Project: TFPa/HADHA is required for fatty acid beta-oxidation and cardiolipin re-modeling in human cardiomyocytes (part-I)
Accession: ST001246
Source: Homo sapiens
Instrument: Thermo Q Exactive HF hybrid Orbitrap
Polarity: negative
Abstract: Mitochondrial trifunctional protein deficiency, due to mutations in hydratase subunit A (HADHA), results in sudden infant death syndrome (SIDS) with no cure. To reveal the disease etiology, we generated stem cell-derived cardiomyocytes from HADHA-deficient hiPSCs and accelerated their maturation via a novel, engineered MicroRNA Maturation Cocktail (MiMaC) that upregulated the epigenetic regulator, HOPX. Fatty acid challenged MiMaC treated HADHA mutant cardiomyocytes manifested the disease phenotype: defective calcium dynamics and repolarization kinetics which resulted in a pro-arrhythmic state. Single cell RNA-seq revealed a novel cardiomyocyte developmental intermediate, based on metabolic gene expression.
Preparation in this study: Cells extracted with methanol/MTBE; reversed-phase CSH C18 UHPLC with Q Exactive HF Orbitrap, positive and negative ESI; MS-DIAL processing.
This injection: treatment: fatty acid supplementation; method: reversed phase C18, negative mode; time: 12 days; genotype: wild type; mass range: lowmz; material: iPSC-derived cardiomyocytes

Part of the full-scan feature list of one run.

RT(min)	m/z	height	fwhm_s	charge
2.94	316.1041	1.4e5	7	-
2.94	208.3526	1.4e5	4	-
2.94	247.0174	1.4e5	3	-
2.94	139.0059	4.1e5	4	-
2.94	181.0086	2.1e5	4	-
2.94	287.9943	1.9e5	5	-
2.94	305.0593	1.5e5	3	-
2.94	393.5907	1.4e5	2	-
2.95	212.0174	7.3e5	18	-
2.95	449.3123	6.6e5	4	1
2.95	344.1356	3.8e5	4	-
2.95	212.9261	2.2e5	2	-
2.95	220.0197	2.1e5	5	-
2.95	395.2651	1.9e5	2	-
2.95	302.0884	1.8e5	3	-
2.96	116.9712	3.3e5	40	-
2.96	230.0487	2.4e5	5	-
2.96	328.9844	2.0e5	3	-
2.96	470.1980	1.7e5	4	-
2.96	627.5569	1.5e5	3	-
2.96	320.9709	1.5e5	5	-
2.96	136.0505	1.4e5	3	-
2.96	158.0350	1.4e5	5	-
2.96	127.0001	9.4e5	6	-
2.96	305.0230	1.2e5	7	-
2.97	212.0208	5.6e5	4	-
2.98	119.9458	5.6e5	20	-
2.98	212.0556	2.4e5	9	-
2.98	120.0191	1.1e5	3	-
2.99	373.2959	5.4e5	3	1
2.99	143.9145	1.7e5	7	-
3.00	243.9530	2.5e5	7	-
3.02	333.2800	9.2e5	3	1
3.05	212.1281	4.9e5	3	-
3.06	134.8935	4.6e5	7	-
3.06	301.2537	1.9e5	2	-
3.06	136.8906	1.5e5	3	-
3.07	212.0590	3.6e5	61	-
3.07	212.0933	2.4e5	5	-
3.07	222.9363	1.8e5	11	-
3.08	118.0399	5.0e5	14	-
3.08	112.9844	2.7e5	41	-
3.08	750.3900	1.6e5	2	-
3.09	344.1355	3.6e5	3	-
3.09	399.3116	2.5e5	3	-
3.09	302.0884	1.8e5	2	-
3.09	212.0967	1.4e5	2	-
3.10	212.1303	7.6e5	13	-
3.10	212.0556	1.9e5	8	-
3.10	405.3041	1.6e5	2	-
3.10	114.9328	1.1e5	4	-
3.10	220.0196	4.9e5	4	-
3.10	447.3325	1.8e5	1	-
3.10	383.1746	1.4e5	5	-
3.11	681.5680	9.9e5	2	1
3.11	244.0645	8.2e5	5	-
3.11	437.3037	7.5e5	1	-
3.11	473.2829	7.0e5	2	-
3.11	311.1686	6.6e5	2	-
3.11	671.5222	6.2e5	2	-
3.11	481.3303	5.3e5	3	1
3.11	419.3200	5.2e5	4	1
3.11	461.3479	4.3e5	2	-
3.11	450.3149	3.9e5	6	-
3.11	393.2944	3.7e5	8	-
3.11	431.1923	3.6e5	2	-
3.11	277.5302	3.4e5	2	-
3.11	114.3291	3.3e5	3	-
3.11	405.2598	2.8e5	2	-
3.11	423.2260	2.7e5	2	-
3.11	508.3493	2.5e5	2	-
3.11	515.3510	2.5e5	2	-
3.11	316.1042	2.4e5	4	-
3.11	222.0167	2.1e5	3	-
3.11	729.6269	2.1e5	2	-
3.11	459.2263	1.9e5	2	-
3.11	434.3383	1.9e5	4	-
3.11	269.0883	1.9e5	5	-
3.11	559.3083	1.1e5	2	-
3.12	447.2704	1.0e6	2	1
3.12	139.0059	8.8e5	3	-
3.12	256.2363	8.4e5	39	-
3.12	293.1759	7.0e5	4	-
3.12	341.2228	6.8e5	3	-
3.12	212.0158	6.6e5	5	-
3.12	468.3154	5.6e5	2	-
3.12	379.2519	4.8e5	3	-
3.12	184.0427	4.8e5	10	-
3.12	402.3123	4.6e5	2	-
3.12	159.9780	4.4e5	5	-
3.12	339.1996	3.9e5	2	-
3.12	117.9274	3.6e5	5	-
3.12	102.9307	3.4e5	5	-
3.12	441.2536	3.1e5	1	-
3.12	529.2735	3.0e5	2	-
3.12	284.3527	2.9e5	1	-
3.12	119.0239	2.9e5	57	-
3.12	381.3122	2.6e5	2	-
3.12	114.3315	1.6e5	3	-
3.13	281.9588	3.3e5	2	-
